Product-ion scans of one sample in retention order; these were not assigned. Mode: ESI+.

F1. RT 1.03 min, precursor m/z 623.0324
623.0323 100
558.0168 34
541.0095 12
540.0056 93
477.9904 36
475.9926 26
457.9823 7
455.9862 19
415.9711 15
413.9755 13
393.9709 22
353.9553 5
351.9610 8
331.9530 12
311.9478 5
291.9370 5
287.9467 6
125.9919 6

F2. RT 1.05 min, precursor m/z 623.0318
623.0331 100
559.0222 6
558.0157 32
541.0083 11
540.0069 96
478.9883 5
477.9905 40
475.9947 29
457.9857 4
455.9870 20
415.9730 15
413.9760 15
393.9715 19
351.9616 7
333.9506 5
331.9533 11
289.9431 8
287.9489 4

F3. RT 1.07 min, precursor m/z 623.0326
623.0313 98
559.0170 5
558.0175 34
541.0071 14
540.0058 100
477.9893 38
475.9941 22
455.9884 24
415.9730 14
413.9765 17
393.9706 25
353.9544 6
351.9613 8
331.9524 11
290.9288 6
289.9426 5
269.9379 4
125.9918 6

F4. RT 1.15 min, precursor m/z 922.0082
922.0114 100
780.7957 6
622.9449 5
622.0269 5
550.9331 6
546.8426 5
468.0246 5
453.9666 6
443.0233 5
306.7639 6
301.1378 13
241.0894 5
214.9555 5

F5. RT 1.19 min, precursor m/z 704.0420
646.0092 5
645.0195 13
644.0128 100
622.0168 8
602.0237 18
497.9221 5
476.0016 8
461.0403 6
419.9607 6
392.4647 6
373.0255 9
367.2529 5
357.0530 7
332.9403 5
300.0819 7
228.9487 5
207.0372 6

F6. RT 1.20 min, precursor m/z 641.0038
641.0051 44
622.0280 31
602.0243 100
582.0168 29
547.0828 35
541.9169 26
513.8688 27
506.9635 32
485.0089 27
455.9910 25
395.9728 36
382.9501 30
341.0741 25
323.1935 28

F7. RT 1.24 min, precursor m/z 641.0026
602.0222 100
575.0954 17
476.9962 20
475.1587 17
415.0306 18
381.1355 17
364.0768 21
258.9577 25
162.0043 16

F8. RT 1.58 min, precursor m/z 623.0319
623.0320 97
558.0161 33
541.0087 10
540.0063 100
477.9901 36
475.9923 20
457.9831 5
455.9880 19
415.9721 14
413.9763 16
395.9671 5
393.9703 23
353.9544 5
351.9617 8
331.9548 12
290.9277 4
289.9417 6
287.9491 4

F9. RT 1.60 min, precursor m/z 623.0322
623.0316 90
558.0155 34
541.0074 8
540.0056 100
478.9870 5
477.9893 39
475.9935 24
457.9839 7
455.9866 20
415.9698 13
413.9759 14
395.9605 6
393.9682 21
351.9598 9
331.9542 12
291.9399 6
289.9420 5
287.9446 5

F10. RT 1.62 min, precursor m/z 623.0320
623.0316 99
559.0233 5
558.0169 33
541.0079 11
540.0052 100
477.9882 42
475.9926 22
457.9825 6
455.9859 20
415.9706 14
413.9773 17
393.9705 19
373.9615 5
353.9548 6
351.9614 11
331.9547 14
289.9439 7
287.9485 6

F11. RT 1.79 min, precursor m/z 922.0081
922.0103 100
787.1900 5
677.9683 8
644.0079 11
622.0233 8
613.9525 5
509.1261 5
501.1331 5
474.9678 5
407.8558 5
359.0319 5
330.9876 5
305.2466 6
220.0641 5

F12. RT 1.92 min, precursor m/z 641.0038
641.0016 49
603.0182 49
602.0118 100
582.0211 23
522.0046 23
393.0157 27
288.8606 23

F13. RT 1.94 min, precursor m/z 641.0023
641.0059 19
622.0238 21
603.0425 31
602.0222 100
540.0058 24
534.8423 20
503.8872 20
495.7849 20
449.1006 29
324.1137 29

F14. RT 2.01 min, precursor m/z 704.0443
645.0196 28
644.0084 100
622.0444 7
602.0317 14
597.9427 5
526.7905 5
412.2082 5
356.0703 5
311.9450 5
275.1082 5
267.9931 5
197.0110 4
183.0608 6

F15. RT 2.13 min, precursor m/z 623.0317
623.0330 95
559.0215 5
558.0165 34
541.0099 13
540.0060 100
477.9894 37
475.9938 24
457.9807 5
455.9874 19
415.9719 13
413.9758 17
393.9700 26
373.9611 5
353.9545 5
351.9599 9
331.9538 13
290.9288 5
289.9431 6

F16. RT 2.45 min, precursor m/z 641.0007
641.0091 28
624.0244 29
622.0319 18
602.0263 100
540.0007 21
534.9029 18
517.0693 17
482.1989 21
438.8733 20
388.9871 18
380.9652 17

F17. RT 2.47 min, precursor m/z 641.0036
641.0131 57
603.0157 21
602.0249 100
447.0743 20
398.9880 24
339.0842 23
256.9835 24
223.1354 22

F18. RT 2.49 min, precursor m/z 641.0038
637.9655 13
622.0353 41
603.0132 30
602.0265 100
575.9655 17
562.0304 13
536.9383 15
506.1483 16
477.1186 13
392.7481 13
357.0652 13
348.9805 12
333.1332 14
305.1146 13
227.9939 12

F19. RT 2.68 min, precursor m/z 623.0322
623.0330 97
558.0164 33
541.0097 12
540.0065 100
477.9897 44
475.9938 21
457.9837 6
455.9858 17
415.9745 15
413.9773 14
393.9716 20
391.9737 5
373.9672 5
353.9563 5
351.9599 9
331.9540 14
290.9280 5
289.9416 7

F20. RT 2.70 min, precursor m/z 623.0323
623.0322 98
558.0184 33
541.0095 12
540.0057 100
477.9898 43
475.9961 19
457.9858 6
455.9887 19
415.9739 16
413.9761 14
393.9706 22
373.9661 5
351.9593 8
333.9478 6
331.9530 12
290.9284 5
289.9431 7
269.9378 5

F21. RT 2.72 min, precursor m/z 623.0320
623.0327 99
559.0189 6
558.0166 33
541.0103 9
540.0074 100
478.9856 6
477.9901 44
475.9939 24
457.9831 6
455.9863 22
415.9713 12
413.9772 15
393.9709 24
373.9617 5
353.9561 5
351.9620 9
331.9534 13
289.9416 7

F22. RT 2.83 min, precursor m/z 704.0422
645.0187 15
644.0148 100
603.0275 8
553.8572 6
546.0238 6
518.0009 9
503.8506 7
491.0802 7
487.9590 7
378.7525 7
361.0275 6
356.0755 7
339.0162 7
334.1425 6
326.8443 6
317.1846 6
311.1701 6
218.0452 6

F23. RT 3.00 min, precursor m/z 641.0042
615.9901 13
603.9979 15
602.0234 100
472.8996 17
399.0899 16
387.8904 18
344.0293 17
323.1470 14
267.1580 14
252.0678 14
197.0591 14
185.0856 14

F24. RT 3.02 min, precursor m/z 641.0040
640.9956 20
603.0445 10
602.0209 100
569.9753 12
540.0067 17
522.7723 11
518.0113 13
417.7650 10
414.0417 10
380.9248 10
359.0432 14
304.1559 12
293.1086 14
261.1065 13
243.1286 10
235.0764 10
181.0910 11
125.9932 13

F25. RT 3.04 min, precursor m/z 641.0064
641.0001 15
603.0143 16
602.0253 100
582.0096 20
574.9208 13
569.0441 12
476.0234 15
410.9112 13
361.1149 14
333.1589 12
284.9309 17
271.0936 12
245.0665 11
236.9179 15
181.1214 12

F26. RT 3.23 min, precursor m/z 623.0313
623.0336 99
558.0173 36
541.0115 12
540.0065 100
477.9892 38
475.9948 26
457.9833 6
455.9891 23
415.9716 15
413.9782 15
395.9651 6
393.9709 21
373.9649 7
351.9594 8
331.9524 14
291.9400 5
289.9430 6
269.9374 5

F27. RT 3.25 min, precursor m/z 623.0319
623.0316 100
558.0171 34
541.0076 15
540.0061 98
477.9892 34
475.9924 17
457.9833 6
455.9864 17
415.9709 17
413.9783 13
395.9675 4
393.9707 23
391.9732 4
353.9552 7
351.9583 9
331.9523 14
291.9387 4
289.9438 6

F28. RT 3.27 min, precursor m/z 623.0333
623.0318 100
559.0216 4
558.0170 35
541.0099 12
540.0051 97
477.9895 34
475.9935 22
457.9821 8
455.9880 17
415.9737 17
413.9756 13
393.9686 23
373.9644 5
353.9569 5
351.9598 9
333.9498 5
331.9525 10
289.9426 6

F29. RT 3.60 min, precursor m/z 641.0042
638.9805 75
602.0302 100
522.9524 78
509.3026 64
497.1273 55
420.8088 60
402.1193 66
373.9735 61
364.9677 71
313.2172 57
283.0692 58
258.9989 62
244.1306 77
229.1387 58
154.9976 56

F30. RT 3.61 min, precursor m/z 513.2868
455.2669 31
427.2733 27
375.2339 9
359.2101 9
358.2029 13
342.1852 14
323.0282 12
254.0557 8
246.1268 21
245.1110 100
227.0970 14
217.1381 15
209.0918 11
199.1444 14
195.1106 13
171.1508 37
126.0527 12
101.0707 10

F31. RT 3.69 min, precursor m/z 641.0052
603.0246 100
602.0283 95
599.0015 53
589.2582 46
540.8932 58
538.9155 48
457.8717 48
435.9766 48
427.9585 49
409.2723 53
404.0076 47
387.2779 53
364.9623 52
347.0718 58
318.0497 50
295.0030 61
263.1025 45
197.1090 61

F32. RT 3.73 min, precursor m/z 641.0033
641.0042 47
603.0141 100
602.0248 88
504.8681 34
404.7976 44
274.9677 31
257.0904 34
245.0341 34
214.1633 38
189.0528 35
176.0680 32
130.0495 62

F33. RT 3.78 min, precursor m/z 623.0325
623.0319 95
559.0210 6
558.0175 33
541.0080 12
540.0064 100
477.9896 37
475.9915 24
457.9851 6
455.9870 19
415.9726 15
413.9763 15
393.9708 25
373.9670 5
353.9539 6
351.9607 9
331.9540 12
290.9290 6
289.9443 6

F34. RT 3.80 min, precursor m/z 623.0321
623.0328 88
558.0179 29
541.0102 12
540.0067 100
478.9909 5
477.9898 40
475.9960 20
457.9816 7
455.9862 20
415.9732 16
413.9785 16
395.9659 5
393.9705 22
353.9550 6
351.9601 11
331.9529 10
289.9427 7
287.9490 4

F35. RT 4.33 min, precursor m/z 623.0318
623.0327 100
558.0167 32
541.0099 12
540.0054 94
478.9915 5
477.9886 39
475.9947 23
457.9814 8
455.9876 20
415.9728 16
413.9763 14
395.9682 5
393.9701 21
373.9632 5
351.9616 10
331.9547 13
289.9429 6
287.9485 5

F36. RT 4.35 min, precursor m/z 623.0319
623.0316 93
558.0175 30
541.0089 11
540.0068 100
477.9891 36
475.9932 20
457.9870 7
455.9869 21
415.9706 15
413.9771 15
395.9667 4
393.9696 20
353.9547 5
351.9600 7
331.9529 12
329.9595 5
291.9414 5
289.9438 7

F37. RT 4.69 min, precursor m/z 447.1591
360.0436 8
343.0645 6
323.0909 6
315.0379 10
301.0981 7
273.8399 7
262.8868 8
245.0060 6
236.0508 6
225.1149 6
201.0732 6
200.0762 13
199.0727 100
181.0661 8
179.0713 5
171.0408 25
113.0171 6
95.0467 6

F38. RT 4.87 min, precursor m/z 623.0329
623.0333 97
558.0165 30
541.0106 11
540.0062 100
477.9891 36
475.9937 21
457.9819 5
455.9864 21
415.9711 13
413.9751 14
395.9655 4
393.9685 20
353.9557 4
351.9636 7
333.9497 5
331.9546 14
289.9435 7
287.9465 4

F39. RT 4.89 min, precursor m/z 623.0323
623.0330 78
558.0166 33
541.0115 13
540.0063 100
478.9839 5
477.9899 38
475.9951 23
457.9825 7
455.9885 23
415.9734 14
413.9785 14
393.9717 23
373.9626 5
353.9586 5
351.9615 10
331.9542 11
289.9428 8
287.9489 5

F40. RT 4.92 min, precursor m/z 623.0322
623.0323 95
558.0169 36
541.0109 14
540.0067 100
478.9933 5
477.9903 44
475.9938 23
457.9844 6
455.9890 20
415.9740 13
413.9778 16
393.9713 21
373.9651 5
353.9552 6
351.9592 9
331.9547 11
291.9403 6
289.9449 8

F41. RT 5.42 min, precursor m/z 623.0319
623.0321 89
559.0211 5
558.0164 34
541.0087 11
540.0066 100
477.9892 39
475.9948 23
457.9843 7
455.9870 20
415.9725 13
413.9784 17
393.9708 22
351.9594 9
331.9521 13
291.9386 6
290.9264 5
289.9447 8
287.9464 5

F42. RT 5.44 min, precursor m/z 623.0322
623.0312 86
558.0161 33
541.0111 11
540.0060 100
477.9896 39
475.9933 25
457.9825 9
455.9874 17
415.9722 14
413.9782 17
395.9632 6
393.9721 27
373.9686 5
353.9576 6
351.9601 10
331.9547 13
290.9300 6
289.9436 6

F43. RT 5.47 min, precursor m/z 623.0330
623.0309 79
558.0162 31
541.0078 12
540.0053 100
477.9884 37
475.9928 24
457.9790 7
455.9869 20
415.9716 13
413.9773 14
393.9701 22
373.9635 5
351.9591 9
333.9488 5
331.9524 13
290.9292 5
289.9420 6
287.9465 5

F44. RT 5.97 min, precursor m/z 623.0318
623.0328 84
558.0169 34
541.0067 13
540.0056 100
477.9882 38
475.9927 26
457.9854 9
455.9868 19
415.9711 15
413.9754 17
395.9689 6
393.9684 29
373.9652 5
353.9577 5
351.9600 12
331.9562 16
289.9436 8
287.9467 7

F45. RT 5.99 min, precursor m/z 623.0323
623.0317 88
558.0148 34
541.0104 11
540.0053 100
477.9898 37
475.9933 23
457.9843 6
455.9880 21
415.9702 15
413.9765 17
393.9699 22
373.9635 6
353.9563 7
351.9600 10
331.9529 15
329.9579 5
291.9389 6
289.9440 7

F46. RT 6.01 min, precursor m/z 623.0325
623.0312 85
558.0178 37
541.0122 13
540.0064 100
477.9900 39
475.9936 19
457.9845 6
455.9880 22
415.9725 17
413.9766 15
395.9633 5
393.9709 26
353.9568 6
351.9592 10
331.9546 14
329.9594 7
290.9265 7
289.9414 6

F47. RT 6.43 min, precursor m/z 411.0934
411.0951 100
353.0996 3
337.2006 3
335.1873 4
319.1605 3
301.0583 4
300.0629 3
274.9402 4
244.9422 3
228.0400 6
227.0410 13
226.0631 8
225.0564 6
225.0387 5
223.0594 3
149.0295 3
147.0341 3
106.0698 3

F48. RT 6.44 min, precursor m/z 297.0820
285.0277 13
284.0300 36
283.0298 100
282.0520 9
281.0519 28
268.9941 9
268.0017 18
266.9983 55
266.0221 6
265.0180 25
248.9870 7
247.0124 3
229.0050 3
227.0278 4
226.0448 5
225.0430 33
223.0278 5
207.0361 4

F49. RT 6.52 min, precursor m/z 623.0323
623.0342 85
559.0221 5
558.0203 28
541.0090 11
540.0078 100
477.9904 40
475.9948 22
457.9856 9
455.9877 24
415.9739 17
413.9759 14
393.9713 26
353.9558 5
351.9606 8
331.9565 13
291.9395 6
289.9450 11
287.9489 6

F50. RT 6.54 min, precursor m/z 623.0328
623.0327 92
558.0176 30
541.0052 12
540.0076 100
478.9836 8
477.9900 41
475.9943 22
457.9826 9
455.9883 26
415.9720 13
413.9778 15
393.9724 23
353.9569 7
351.9612 11
331.9545 15
289.9435 9
287.9478 6
269.9381 7

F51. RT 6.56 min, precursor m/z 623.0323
623.0318 85
558.0155 34
541.0068 12
540.0068 100
478.9908 7
477.9882 41
475.9955 27
457.9814 8
455.9879 25
415.9724 17
413.9756 17
393.9706 26
351.9596 11
333.9494 6
331.9526 15
329.9579 6
290.9280 7
289.9436 6

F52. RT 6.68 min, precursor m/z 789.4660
789.4589 69
787.4438 7
715.4250 6
617.5582 9
511.2472 13
489.2588 8
467.3722 8
323.2094 10
298.2939 5
266.1025 6
216.9841 29
199.9745 5
198.9729 100
194.9975 8
184.0723 21
176.9949 10
123.1157 5
121.0686 5

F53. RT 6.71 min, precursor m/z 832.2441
605.5087 9
576.5051 27
575.5026 100
574.4974 30
573.4895 61
416.0409 8
415.0426 9
355.0664 31
313.2763 8
299.0614 22
263.2373 14
239.2368 19
239.0996 10
167.0569 14
121.0997 9
109.1023 13
107.0826 9
95.0847 8

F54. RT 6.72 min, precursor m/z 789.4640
789.4677 45
787.4428 3
715.4316 4
511.2512 3
510.4796 3
489.2622 7
335.2482 3
323.1950 7
301.2125 3
216.9848 7
199.9736 3
198.9741 100
195.0026 5
185.0719 3
184.0750 20
176.9945 3
151.0480 3
123.0542 3

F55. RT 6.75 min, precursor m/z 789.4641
789.4679 43
615.5406 3
512.2477 4
511.2454 6
489.2548 10
437.1920 3
377.0725 3
335.2649 3
323.1978 6
301.2149 4
216.9867 19
199.9794 6
198.9746 100
195.0025 9
184.0753 8
176.9930 5
125.0005 4
124.9385 3

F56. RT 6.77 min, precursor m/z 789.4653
789.4642 62
787.4462 4
771.4608 2
662.9858 2
573.4783 2
511.2581 5
489.2462 3
437.2115 3
333.1471 2
323.1982 9
252.7985 2
225.1125 2
217.9969 2
216.9818 13
198.9741 100
195.0048 3
184.0733 17
151.1521 4

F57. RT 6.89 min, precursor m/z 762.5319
661.4558 4
574.4905 33
573.4836 74
571.4641 4
357.0609 4
313.2672 9
300.0613 7
299.0543 4
261.2178 5
239.2373 8
239.0941 9
196.0155 4
195.0023 100
184.0749 16
173.1301 5
167.0621 6
124.9975 5
109.1016 15

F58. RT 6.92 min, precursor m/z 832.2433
576.5092 44
575.5010 100
574.4840 11
573.4908 58
415.0411 9
359.0314 18
356.0709 8
355.0726 36
313.2759 12
299.0587 20
263.2374 12
239.2380 12
239.0949 15
225.0415 10
167.0547 9
161.1290 7
137.1341 9
105.0708 8

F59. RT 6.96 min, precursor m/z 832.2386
576.5027 22
575.5042 100
574.4925 17
573.4888 40
429.0821 7
415.0273 7
359.0261 13
355.0690 15
313.2726 7
300.0646 7
299.0665 14
263.2356 10
239.2359 10
239.0956 15
225.0398 12
167.0547 11
151.1454 7
95.0844 9

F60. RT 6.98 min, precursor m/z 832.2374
576.5110 28
575.5042 100
574.4941 15
573.4882 44
357.0650 12
356.0678 12
355.0697 33
313.2716 11
300.0626 13
299.0611 25
263.2321 9
239.2390 12
239.0941 33
225.0389 10
175.1501 9
167.0529 11
109.0966 10
107.0860 10

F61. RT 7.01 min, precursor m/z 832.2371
576.5030 15
575.5007 100
574.4875 10
573.4860 39
429.0951 5
359.0331 15
356.0647 9
355.0713 26
337.2739 5
299.0593 21
283.0131 7
263.2367 9
239.2385 14
239.0974 9
155.0091 5
151.1485 5
133.0997 8
121.1015 6

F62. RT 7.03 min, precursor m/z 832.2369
576.5100 24
575.5051 100
574.4887 18
573.4924 29
429.0895 9
418.9995 8
415.0550 6
359.0247 6
356.0725 12
355.0706 28
335.2627 9
313.2698 19
299.0628 16
285.0092 6
266.9917 6
263.2423 7
239.2375 19
239.0980 15

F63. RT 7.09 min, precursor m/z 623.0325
623.0322 100
559.0269 5
558.0151 38
541.0073 14
540.0057 87
478.9928 9
477.9899 30
475.9934 20
457.9797 7
455.9857 17
415.9756 18
413.9767 13
393.9695 21
353.9535 5
351.9626 7
331.9541 11
289.9428 9
287.9484 5

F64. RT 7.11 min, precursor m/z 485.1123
485.1134 100
357.0717 2
303.0566 2
302.0604 6
301.0593 16
300.0635 5
299.0626 7
287.0054 2
285.0313 2
283.0484 3
281.0510 2
228.0393 3
227.0415 15
226.0462 6
225.0453 15
224.0646 5
223.0648 6
167.0556 2

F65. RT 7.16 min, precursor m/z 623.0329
623.0332 90
558.0183 33
541.0070 10
540.0076 100
477.9904 44
475.9955 21
457.9835 8
455.9860 22
415.9740 15
413.9810 16
393.9712 26
351.9612 6
333.9489 6
331.9551 12
290.9300 6
287.9500 5
269.9386 7
245.9355 5

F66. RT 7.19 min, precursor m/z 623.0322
623.0331 100
558.0189 29
541.0110 10
540.0058 90
478.9842 4
477.9907 42
475.9925 15
457.9811 7
455.9874 22
415.9720 15
413.9792 13
393.9722 21
353.9571 6
351.9610 8
331.9557 8
289.9435 9
287.9462 6
204.9695 4

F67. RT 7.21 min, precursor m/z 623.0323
623.0333 100
558.0188 39
541.0065 10
540.0060 100
478.9880 6
477.9896 46
475.9957 22
457.9830 8
455.9884 21
415.9770 14
413.9739 11
393.9707 24
353.9547 5
351.9609 13
331.9521 10
329.9596 4
311.9504 5
287.9457 5

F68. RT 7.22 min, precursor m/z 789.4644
789.4683 72
787.5939 3
591.5078 3
574.4780 4
513.2444 3
512.2466 4
511.2446 12
490.2655 3
489.2654 4
336.2591 4
323.1954 5
265.1015 3
216.9828 8
198.9735 100
195.0039 14
184.0736 36
176.9868 4
121.1038 4

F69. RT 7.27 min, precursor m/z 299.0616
299.0618 100
286.0152 3
285.0273 22
284.0317 30
283.0310 90
282.0436 4
281.0511 11
268.9975 10
268.0009 17
266.9987 67
266.0207 7
265.0194 16
248.9871 7
247.0084 4
229.0016 4
227.0215 12
226.0443 8
225.0411 28

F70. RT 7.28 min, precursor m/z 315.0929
301.0577 9
300.0651 22
299.0612 69
286.0229 6
285.0269 21
284.0302 29
283.0302 100
281.0514 12
268.9962 12
267.9991 16
266.9991 60
266.0208 6
265.0198 18
248.9909 7
227.0239 10
226.0430 17
225.0429 66
207.0334 6

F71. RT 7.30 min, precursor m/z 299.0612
299.0627 100
286.0288 11
285.0245 20
284.0303 39
283.0311 84
282.0522 6
281.0522 18
268.9995 28
267.9977 9
266.9995 65
266.0210 5
265.0218 19
249.9899 5
248.9957 9
247.0133 14
227.0434 10
225.0428 35
207.0362 5

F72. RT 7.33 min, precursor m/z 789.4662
789.4634 60
715.4225 5
617.5371 5
609.4564 4
574.4923 8
573.4773 10
533.1975 4
511.2558 6
489.2628 8
477.2027 4
324.2049 7
323.1980 10
216.9828 11
199.9833 8
198.9743 100
185.0732 4
184.0714 34
145.0981 5

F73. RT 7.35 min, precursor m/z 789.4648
789.4630 76
715.4298 4
617.5493 8
574.4988 6
573.4971 7
512.2496 5
511.2409 5
489.2580 6
460.1900 4
437.2006 4
323.1951 7
299.1956 5
216.9868 14
199.9787 5
198.9747 100
195.0024 8
185.0724 4
184.0736 41

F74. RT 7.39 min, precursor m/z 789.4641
789.4727 56
787.6020 3
573.4911 8
512.2516 2
511.2413 7
489.2632 5
323.1873 4
313.2726 4
301.2031 3
299.1917 4
216.9787 8
199.9794 4
198.9751 100
195.0048 7
185.0805 6
184.0742 23
162.0453 2
155.0141 3

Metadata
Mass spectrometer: maXis
Method: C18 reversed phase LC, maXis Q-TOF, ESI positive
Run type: blank
Data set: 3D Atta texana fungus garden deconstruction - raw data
